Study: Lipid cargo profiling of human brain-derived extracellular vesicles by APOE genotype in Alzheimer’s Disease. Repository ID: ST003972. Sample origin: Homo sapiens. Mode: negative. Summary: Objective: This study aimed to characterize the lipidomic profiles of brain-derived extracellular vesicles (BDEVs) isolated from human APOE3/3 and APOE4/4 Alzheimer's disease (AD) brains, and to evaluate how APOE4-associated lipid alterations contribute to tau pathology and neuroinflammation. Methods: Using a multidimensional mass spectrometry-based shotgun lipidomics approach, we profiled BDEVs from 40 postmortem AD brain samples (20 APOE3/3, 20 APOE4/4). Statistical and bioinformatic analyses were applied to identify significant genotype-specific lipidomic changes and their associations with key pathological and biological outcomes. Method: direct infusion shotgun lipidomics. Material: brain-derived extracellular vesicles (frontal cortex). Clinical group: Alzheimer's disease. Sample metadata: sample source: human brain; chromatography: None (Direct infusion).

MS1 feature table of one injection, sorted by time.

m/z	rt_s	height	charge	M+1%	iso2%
808.668	2	1.7e5	-	-	-
674.952	2	1.6e5	-	-	-
825.668	2	1.6e5	-	-	-
922.630	2	1.5e5	-	-	-
827.682	2	1.4e5	-	-	-
593.451	2	1.4e5	-	-	-
855.591	2	1.3e5	-	-	-
909.428	2	1.1e5	-	-	-
986.918	3	1.6e5	-	-	-
812.663	3	1.3e5	-	-	-
826.940	3	1.2e5	-	-	-
952.933	3	1.1e5	-	-	-
966.923	3	9.4e4	-	-	-
838.679	3	8.4e4	-	-	-
838.941	3	1.1e5	-	-	-
868.952	3	1.1e5	-	-	-
770.954	3	1.0e5	-	-	-
916.932	3	9.5e4	-	-	-
798.564	4	1.6e5	-	-	-
882.555	4	1.4e5	-	-	-
875.678	4	1.3e5	-	-	-
707.949	4	9.2e4	-	-	-
902.547	4	8.4e4	-	-	-
670.960	4	1.3e5	-	-	-
888.938	4	1.2e5	-	-	-
599.958	4	1.0e5	-	-	-
967.927	4	1.0e5	-	-	-
959.425	4	1.0e5	-	-	-
872.534	4	8.5e4	-	-	-
883.928	5	1.7e5	-	-	-
915.644	5	1.4e5	-	-	-
917.929	5	1.3e5	-	-	-
938.934	5	1.1e5	-	-	-
585.454	5	1.1e5	-	-	-
924.646	5	1.4e5	-	-	-
725.477	5	8.6e4	-	-	-
724.950	6	1.4e5	-	-	-
822.633	6	1.3e5	-	-	-
714.302	6	9.6e4	-	-	-
878.667	6	9.2e4	-	-	-
870.930	6	1.7e5	-	-	-
799.529	6	1.6e5	-	-	-
683.950	6	1.1e5	-	-	-
754.538	6	9.8e4	-	-	-
949.530	6	9.4e4	-	-	-
740.943	7	1.5e5	-	-	-
859.534	7	1.5e5	-	-	-
752.946	7	1.4e5	-	-	-
983.921	7	1.3e5	-	-	-
659.519	7	1.1e5	-	-	-
809.672	7	1.1e5	-	-	-
812.509	8	1.1e5	-	-	-
658.239	8	1.1e5	-	-	-
890.933	8	1.1e5	-	-	-
840.533	9	1.7e5	-	-	-
693.445	9	1.6e5	-	-	-
991.920	9	1.5e5	-	-	-
858.554	9	1.5e5	-	-	-
808.527	9	1.4e5	-	-	-
781.537	9	1.4e5	-	-	-
838.941	9	1.4e5	-	-	-
742.497	9	1.3e5	-	-	-
651.476	9	1.2e5	-	-	-
854.502	9	1.1e5	-	-	-
668.576	9	1.1e5	-	-	-
782.531	9	1.1e5	-	-	-
740.538	9	1.1e5	-	-	-
804.515	9	1.0e5	-	-	-
874.609	9	1.7e5	-	-	-
600.957	9	1.3e5	-	-	-
606.453	10	1.5e5	-	-	-
801.549	10	1.5e5	-	-	-
902.936	10	1.2e5	-	-	-
774.944	10	1.0e5	-	-	-
583.954	10	1.5e5	-	-	-
625.956	10	1.2e5	-	-	-
790.940	11	1.6e5	-	-	-
660.449	11	1.6e5	-	-	-
818.489	11	1.0e5	-	-	-
818.549	11	1.5e5	-	-	-
784.938	11	1.3e5	-	-	-
752.560	11	1.2e5	-	-	-
776.943	12	1.5e5	-	-	-
745.503	12	1.4e5	-	-	-
889.582	12	1.1e5	-	-	-
668.446	12	1.1e5	-	-	-
600.945	12	1.1e5	-	-	-
826.435	13	1.4e5	2	79	-
824.941	13	1.4e5	-	-	-
853.509	13	1.2e5	-	-	-
634.961	13	1.1e5	-	-	-
888.938	13	1.0e5	-	-	-
851.639	13	1.5e5	-	-	-
836.620	13	1.3e5	-	-	-
668.576	13	1.3e5	-	-	-
643.555	13	1.2e5	-	-	-
694.475	13	1.1e5	-	-	-
578.276	13	1.0e5	-	-	-
854.523	14	1.5e5	-	-	-
936.941	14	1.4e5	-	-	-
